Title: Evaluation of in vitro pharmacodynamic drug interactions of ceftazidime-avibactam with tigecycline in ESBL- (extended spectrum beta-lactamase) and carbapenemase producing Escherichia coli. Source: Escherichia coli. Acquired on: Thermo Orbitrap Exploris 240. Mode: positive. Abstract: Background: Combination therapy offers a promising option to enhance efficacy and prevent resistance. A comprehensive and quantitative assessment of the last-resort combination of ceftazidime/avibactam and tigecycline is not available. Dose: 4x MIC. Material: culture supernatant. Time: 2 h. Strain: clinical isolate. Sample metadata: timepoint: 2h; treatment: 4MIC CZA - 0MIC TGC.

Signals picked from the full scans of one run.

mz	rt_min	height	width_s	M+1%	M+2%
359.1708	12.34	5.2e5	7	32	-
156.0765	12.37	6.6e6	11	-	-
407.2284	12.37	4.5e6	7	19	4
695.3401	12.37	2.0e6	14	75	-
421.1859	12.37	1.1e6	6	18	-
442.2404	12.37	6.5e5	6	19	-
310.1868	12.37	6.0e5	7	-	-
118.0861	12.39	4.8e6	7	-	-
365.1848	12.39	1.3e6	7	16	-
110.0711	12.39	5.4e5	10	-	-
460.3124	12.40	4.9e6	8	26	4
348.2318	12.40	1.0e6	7	-	-
343.2084	12.40	6.5e5	6	19	-
388.2300	12.40	6.1e5	7	-	-
345.2242	12.40	5.2e5	9	-	-
267.1581	12.42	1.1e6	9	-	-
767.4030	12.42	9.8e5	8	42	-
525.7692	12.42	6.3e5	15	66	-
226.1548	12.43	1.0e6	7	12	-
429.2452	12.43	9.2e5	9	-	-
299.0845	12.43	8.0e5	7	14	-
133.5840	12.43	5.5e5	7	-	-
257.1243	12.45	3.4e6	10	9	-
150.0582	12.45	3.3e6	19	-	-
362.1555	12.45	3.0e6	6	13	-
227.1137	12.45	1.7e6	8	-	-
241.0818	12.45	1.3e6	6	16	-
497.2588	12.45	1.1e6	9	49	-
161.1283	12.45	1.1e6	6	-	-
542.2563	12.45	1.0e6	7	-	-
553.1978	12.45	5.4e5	5	-	-
129.1020	12.46	7.4e5	8	-	-
272.1608	12.46	7.4e5	4	-	-
273.1687	12.48	1.9e6	7	-	-
278.6635	12.48	1.6e6	7	35	-
556.3194	12.48	6.2e5	7	24	-
136.5893	12.49	6.2e6	8	-	-
294.1809	12.49	5.6e6	8	15	-
175.1188	12.49	1.4e6	8	-	-
137.0910	12.49	8.6e5	7	-	-
70.0638	12.49	5.6e5	10	-	-
86.0963	12.51	5.4e6	5	-	-
166.0861	12.53	5.6e6	19	-	-
72.0806	12.53	3.7e6	46	-	-
378.1505	12.53	1.7e6	7	15	-
246.1919	12.53	5.8e5	10	-	-
420.2220	12.53	5.3e5	13	-	-
191.0662	12.54	1.4e6	7	-	-
491.3548	12.54	7.3e5	7	29	-
490.2505	12.54	5.4e5	9	24	-
72.0794	12.56	1.1e6	9	-	-
382.1720	12.56	8.3e5	7	24	-
217.0818	12.57	4.4e6	6	7	-
228.1706	12.57	4.0e6	9	12	-
247.1786	12.57	2.5e6	7	10	6
403.2298	12.57	1.2e6	7	21	-
147.1127	12.57	1.1e6	10	-	-
303.2024	12.57	1.1e6	7	17	-
129.1021	12.57	1.1e6	7	-	-
348.1399	12.57	8.9e5	9	16	-
84.0807	12.57	5.9e5	7	-	-
338.1930	12.57	5.4e5	6	-	-
61.5457	12.57	5.4e5	8	-	-
235.0924	12.59	2.3e6	6	-	-
517.7722	12.60	2.2e6	6	47	-
562.2776	12.60	1.2e6	11	61	-
400.2302	12.60	6.4e5	7	19	-
188.1756	12.62	1.3e6	6	-	-
86.0963	12.63	5.2e6	8	-	-
118.0861	12.63	4.3e6	17	-	-
415.2116	12.65	7.2e5	7	32	-
373.1716	12.65	6.9e5	6	19	-
192.0866	12.66	1.5e6	8	8	-
334.1796	12.66	1.4e6	10	31	-
532.2671	12.66	1.1e6	10	44	-
157.1083	12.66	8.4e5	6	-	-
727.8881	12.66	7.0e5	15	-	-
425.2617	12.68	2.8e6	13	19	-
386.2396	12.68	8.3e5	8	16	-
188.1756	12.69	3.0e6	6	8	-
395.2035	12.69	1.3e6	7	19	-
100.0755	12.71	8.7e5	169	-	-
456.7243	12.71	6.9e5	8	48	-
519.2593	12.71	6.7e5	14	60	-
245.1131	12.71	6.1e5	10	14	-
171.1491	12.71	5.7e5	8	-	-
375.2236	12.73	6.6e6	9	17	3
329.1929	12.73	1.2e6	8	16	-
244.1556	12.73	1.1e6	6	-	-
244.1759	12.73	8.7e5	8	-	-
483.2432	12.73	8.5e5	15	51	-
247.1397	12.73	6.1e5	6	-	-
411.2235	12.74	6.2e6	7	21	2
150.0581	12.74	3.2e6	6	-	-
104.0705	12.74	2.1e6	30	-	-
386.1320	12.74	9.6e5	9	14	-
347.2286	12.74	8.4e5	9	13	-
625.8088	12.76	6.9e5	12	-	-
226.1549	12.77	5.4e6	7	13	-
245.1628	12.77	2.7e6	6	10	8
70.0638	12.77	1.5e6	7	-	-
506.2451	12.77	9.6e5	5	22	-
303.1119	12.77	6.6e5	6	-	-
84.0806	12.77	6.1e5	7	-	-
487.3234	12.77	5.7e5	5	-	-
385.1956	12.77	5.4e5	11	35	-
61.0417	12.77	5.2e5	7	-	-
333.2129	12.79	4.9e6	8	17	-
407.1956	12.79	2.2e6	7	20	8
235.0925	12.80	1.6e6	7	11	-
122.5863	12.80	1.1e6	7	-	-
262.1394	12.80	7.1e5	6	20	-
626.3096	12.80	6.2e5	12	17	-
271.1035	12.80	5.2e5	6	-	-
421.1861	12.82	2.3e6	6	15	-
267.1086	12.82	1.5e6	7	9	-
86.0963	12.83	5.2e6	11	-	-
72.0806	12.83	3.2e6	9	-	-
367.1974	12.83	1.4e6	6	21	-
532.2832	12.83	8.2e5	6	24	-
212.0665	12.85	7.7e5	6	-	-
590.7880	12.85	6.7e5	13	57	-
393.1801	12.85	5.9e5	6	21	-
245.0766	12.90	1.1e6	5	-	-
258.1447	12.90	5.5e5	6	-	-
386.2144	12.91	1.9e6	6	19	-
374.2144	12.91	1.1e6	6	-	-
416.7478	12.91	6.6e5	8	51	-
310.1870	12.93	3.2e6	6	15	-
285.2030	12.93	1.4e6	6	16	-
227.1137	12.93	1.2e6	7	12	-
158.0922	12.93	1.2e6	3	-	-
176.1158	12.93	9.5e5	4	-	-
102.0548	12.93	5.7e5	53	-	-
143.1052	12.93	5.6e5	5	-	-
278.1530	12.94	7.1e5	5	-	-
284.1715	12.94	5.5e5	13	-	-
221.0766	12.96	7.0e5	7	-	-
180.1353	12.97	7.7e5	8	-	-
364.1347	12.97	5.9e5	7	-	-
523.3416	12.99	4.3e6	6	17	-
130.0973	12.99	1.7e6	8	7	6
355.2504	12.99	7.4e5	7	-	-
371.2122	12.99	5.9e5	7	-	-
697.4527	13.00	1.7e6	6	37	-
157.1082	13.00	1.6e6	8	-	-
60.0555	13.00	5.9e5	7	-	-
175.1223	13.02	2.6e6	7	-	-
399.2381	13.02	2.0e6	9	18	6
512.2932	13.02	6.5e5	7	-	-
112.0868	13.02	5.8e5	9	-	-
175.1138	13.03	3.4e6	7	-	-
175.1253	13.03	1.4e6	10	-	-
197.1006	13.03	9.9e5	9	-	-
115.0864	13.03	7.5e5	70	14	-
175.1275	13.03	7.4e5	7	-	-
175.1510	13.05	9.8e5	6	-	-
171.1491	13.05	8.8e5	6	-	-
175.1076	13.05	6.1e5	10	-	-
166.0861	13.08	5.6e6	24	-	-
176.1160	13.08	2.5e6	7	-	-
375.2235	13.08	1.4e6	7	21	-
421.1860	13.08	5.5e5	6	-	-
176.1224	13.11	5.7e6	4	-	-
72.0806	13.11	3.3e6	21	-	-
285.0843	13.11	1.4e6	8	12	-
416.2248	13.11	8.0e5	10	18	-
201.1107	13.11	7.4e5	5	22	-
429.2452	13.11	5.4e5	7	20	-
86.0962	13.13	6.0e6	3	-	-
244.1653	13.13	5.3e6	19	12	2
401.2140	13.13	1.0e6	5	21	-
311.1730	13.14	8.3e5	5	-	-
239.1136	13.14	6.1e5	5	-	-
569.7770	13.14	5.4e5	5	-	-
479.7237	13.16	7.0e5	6	60	-
569.7590	13.16	5.4e5	5	44	-
114.1024	13.17	5.7e5	5	-	-
104.1261	13.20	5.3e6	4	-	-
130.0860	13.20	2.9e6	3	-	-
303.1118	13.20	1.3e6	7	8	-
372.2237	13.20	5.8e5	12	-	-
70.0650	13.22	3.6e6	8	-	-
69.0697	13.22	1.0e6	13	-	-
512.2819	13.23	1.1e6	9	31	-
213.0980	13.23	1.1e6	10	-	-
104.1198	13.23	7.5e5	10	-	-
481.3159	13.23	6.6e5	4	-	-
104.1261	13.25	5.4e6	10	-	-
346.2081	13.25	2.7e6	8	16	-
87.0933	13.25	1.1e6	14	-	-
161.1282	13.25	6.0e5	6	-	-
225.1265	13.26	5.0e6	10	10	6
286.1506	13.26	6.6e5	6	-	-
272.1714	13.28	1.7e6	18	13	-
101.1071	13.28	8.8e5	7	-	-
317.1926	13.30	8.5e5	8	-	-
373.2078	13.30	6.9e5	6	-	-
477.2699	13.30	6.0e5	6	-	-
228.4183	13.30	5.7e5	11	-	-
136.1062	13.31	2.1e6	8	-	-
89.0974	13.31	5.8e5	6	-	-
173.1283	13.31	5.6e5	13	-	-
147.1159	13.33	3.9e6	6	-	-
439.2182	13.33	3.7e6	6	20	-
358.2081	13.33	1.6e6	12	21	-
86.0981	13.33	1.4e6	5	-	-
147.1375	13.33	9.9e5	4	-	-
284.1713	13.33	5.4e5	18	-	-
655.3397	13.33	5.1e5	8	41	-
147.1087	13.34	3.1e6	5	-	-
147.1175	13.34	1.9e6	6	-	-
542.2924	13.34	1.7e6	8	25	-
130.0896	13.34	9.1e5	6	-	-
467.2241	13.34	7.4e5	6	-	-
131.0830	13.34	5.6e5	7	-	-
277.1390	13.36	2.4e6	6	13	-
371.2320	13.36	1.1e6	11	-	-
459.2669	13.36	6.8e5	8	-	-
791.4643	13.36	5.8e5	5	50	-
333.2128	13.37	6.3e6	7	14	-
131.1177	13.37	8.3e5	259	-	-
129.1021	13.39	6.2e6	6	-	-
375.2234	13.39	4.2e6	7	17	2
396.2363	13.39	9.1e5	9	39	-
695.8290	13.39	5.9e5	14	-	-
490.2500	13.40	3.3e6	6	23	5
70.0650	13.40	3.2e6	6	-	-
262.1394	13.40	3.0e6	6	12	-
569.7771	13.40	7.6e5	7	55	-
376.2186	13.40	7.0e5	9	14	-
74.0599	13.40	6.4e5	16	-	-
507.2773	13.42	2.5e6	10	57	-
557.3033	13.42	2.5e6	9	27	-
218.1497	13.42	2.1e6	6	12	-
331.2084	13.42	1.5e6	9	14	-
515.2564	13.42	5.1e5	6	-	-
388.2186	13.43	7.0e5	13	-	-
695.3275	13.45	1.0e6	15	-	-
494.3079	13.45	7.9e5	18	29	-
539.7725	13.45	6.5e5	6	35	-
662.3113	13.45	5.7e5	19	77	-
148.1161	13.46	2.5e6	6	-	-
258.1446	13.46	7.8e5	6	11	-
249.0451	13.48	1.9e6	6	-	-
245.0380	13.48	1.2e6	6	-	-
241.0309	13.48	1.0e6	6	-	-
285.2030	13.51	3.1e6	7	13	-
304.1613	13.51	1.8e6	6	15	-
304.1743	13.51	7.3e5	6	-	-
143.1052	13.51	6.6e5	6	-	-
74.0599	13.53	6.7e5	12	-	-
104.0704	13.56	2.1e6	77	-	-
690.3117	13.56	9.4e5	12	66	-
213.0980	13.57	5.0e6	7	9	-
526.2430	13.57	6.3e5	10	20	-
72.0806	13.59	3.1e6	11	-	-
166.0860	13.60	5.5e6	30	-	-
276.1663	13.60	2.5e6	7	11	-
90.0548	13.60	2.2e6	21	-	-
501.3753	13.60	1.2e6	11	29	-
251.1914	13.60	6.4e5	9	29	-
290.1455	13.62	9.8e5	7	10	-
427.7090	13.62	9.5e5	12	42	-
289.1867	13.62	8.0e5	8	14	-
397.2554	13.63	2.7e6	9	18	-
74.0599	13.63	6.6e5	14	-	-
360.1985	13.65	8.1e5	7	11	-
409.7523	13.65	6.5e5	9	58	-
243.1086	13.65	6.0e5	9	-	-
354.1768	13.67	9.0e5	7	17	-
247.1532	13.67	7.4e5	7	-	-
267.1085	13.67	5.9e5	7	-	-
276.1550	13.68	1.8e6	7	13	-
115.0864	13.70	6.5e6	4	6	-
766.8689	13.71	5.6e5	12	88	-
70.0650	13.73	6.6e6	39	5	-
490.2500	13.73	2.0e6	7	21	-
117.0738	13.73	2.0e6	33	10	-
301.2230	13.74	2.8e6	15	17	-
262.1393	13.76	2.9e6	6	13	-
240.1704	13.76	7.9e5	8	14	-
421.2113	13.76	5.7e5	12	39	-
481.3160	13.76	5.6e5	7	34	-
129.1020	13.77	4.2e6	8	-	-
258.1941	13.77	8.1e5	7	12	-
120.5888	13.77	5.3e5	8	-	-
588.4068	13.79	3.7e6	8	29	6
294.7072	13.79	2.7e6	9	36	-
166.0860	13.80	5.6e6	17	-	-
150.0581	13.80	3.1e6	19	-	-
72.0806	13.80	3.1e6	13	-	-
526.2975	13.80	6.2e5	9	28	-
118.0860	13.82	4.1e6	26	-	-
439.1948	13.82	5.6e5	8	44	-
87.0996	13.84	1.0e6	39	-	-
243.1085	13.85	1.5e6	8	10	-
577.7745	13.85	7.8e5	15	-	-
266.1658	13.85	5.9e5	8	41	-
450.7117	13.85	5.6e5	8	42	-
425.2615	13.87	4.3e6	10	17	2
277.1634	13.87	1.1e6	8	-	-
374.2143	13.87	5.7e5	8	16	-
213.1344	13.88	1.2e6	10	18	-
512.2820	13.88	8.6e5	13	-	-
425.2138	13.88	7.4e5	7	-	-
74.0598	13.88	5.8e5	6	-	-
467.7055	13.90	6.7e5	9	40	-
240.1315	13.90	6.7e5	13	15	-
390.2091	13.90	5.8e5	7	-	-
200.1391	13.91	1.8e6	8	11	-
256.6448	13.91	7.8e5	11	-	-
219.1470	13.91	7.7e5	15	-	-
691.3141	13.91	6.6e5	15	43	-
690.3115	13.94	2.4e6	14	64	-
360.1985	13.94	1.2e6	6	-	-
72.0806	13.96	3.2e6	4	-	-
218.1441	13.96	7.2e5	9	-	-
479.2223	13.96	6.7e5	6	48	-
166.0860	13.97	5.6e6	15	-	-
231.1337	13.97	5.3e5	7	-	-
218.1564	14.00	6.6e5	14	-	-
201.1232	14.02	3.1e6	8	8	-
84.0806	14.04	1.4e6	33	-	-
294.1478	14.05	3.9e6	10	12	-
72.0806	14.05	2.9e6	7	-	-
577.2819	14.05	6.9e5	7	24	19
724.3723	14.05	6.2e5	17	37	-
74.0599	14.07	6.3e5	8	-	-
150.0581	14.10	3.1e6	11	-	-
334.1603	14.10	8.0e5	6	16	-
489.2408	14.10	6.1e5	7	18	-
230.1496	14.11	1.1e6	8	14	-
249.1576	14.11	7.2e5	12	-	-
503.3181	14.13	8.2e5	8	25	-
405.1977	14.13	6.6e5	6	17	-
393.1983	14.13	6.1e5	7	44	-
486.2483	14.13	5.5e5	12	45	-
88.0391	14.14	2.1e6	11	-	-
405.2088	14.14	1.1e6	6	19	-
186.0160	14.16	4.7e6	11	4	-
371.0247	14.16	6.5e5	7	-	-
252.1628	14.16	6.5e5	7	31	-
74.0599	14.16	6.2e5	11	-	-
256.6447	14.17	6.8e5	7	-	-
147.1126	14.19	5.9e6	17	-	-
361.1827	14.19	4.1e6	6	14	-
304.1611	14.19	1.4e6	6	13	-
275.1711	14.19	1.2e6	6	8	-
332.1925	14.19	5.3e5	9	12	-
425.2139	14.21	3.8e6	6	19	-
303.1771	14.21	9.2e5	10	13	-
532.2720	14.22	7.8e5	6	21	-
428.7351	14.22	5.3e5	12	-	-
70.0650	14.24	3.5e6	7	-	-
718.8643	14.25	2.1e6	14	69	-
222.6555	14.27	6.3e5	10	25	-
573.2982	14.28	1.9e6	6	26	4
333.1877	14.28	1.2e6	6	16	14
186.1235	14.28	6.8e5	5	-	-
347.1921	14.28	5.6e5	10	22	-
163.1075	14.30	4.9e6	5	6	-
318.2131	14.30	1.1e6	6	15	-
128.0704	14.30	8.6e5	8	-	-
145.0969	14.30	7.4e5	7	-	-
72.0806	14.31	2.9e6	3	-	-
261.1554	14.31	1.0e6	6	11	-
166.0860	14.33	5.3e6	11	-	-
118.0860	14.33	4.1e6	17	-	-
70.0650	14.33	3.7e6	7	-	-
338.1818	14.33	3.7e6	7	16	-
150.0581	14.33	3.0e6	25	-	-
275.2073	14.33	9.0e5	16	17	-
494.3079	14.33	9.0e5	14	28	-
72.0806	14.34	3.0e6	8	-	-
258.1445	14.34	1.1e6	6	15	-
668.9926	14.34	9.5e5	17	34	-
377.2027	14.34	6.9e5	7	26	-
669.6607	14.34	6.5e5	17	-	-
285.1652	14.36	2.0e6	8	13	-
570.7849	14.36	7.2e5	8	61	-
130.0860	14.37	2.1e6	27	-	-
199.6329	14.37	6.4e5	4	-	-
310.1757	14.39	2.7e6	6	17	-
297.0478	14.39	2.2e6	9	11	-
669.3270	14.39	1.1e6	15	11	-
652.8194	14.39	1.0e6	10	58	-
328.0627	14.39	9.4e5	6	13	9
397.2411	14.40	8.8e5	13	-	-
333.1765	14.40	5.2e5	6	-	-
166.0860	14.44	5.3e6	6	-	-
70.0649	14.44	3.6e6	4	-	-
447.2304	14.44	1.3e6	6	15	-
699.8507	14.44	8.9e5	12	61	-
269.1605	14.44	6.8e5	15	-	-
147.1126	14.47	4.3e6	9	-	-
590.8059	14.47	8.3e5	16	70	-
391.1932	14.48	1.9e6	10	15	-
319.1720	14.48	1.0e6	6	9	-
74.0599	14.48	7.1e5	53	-	-
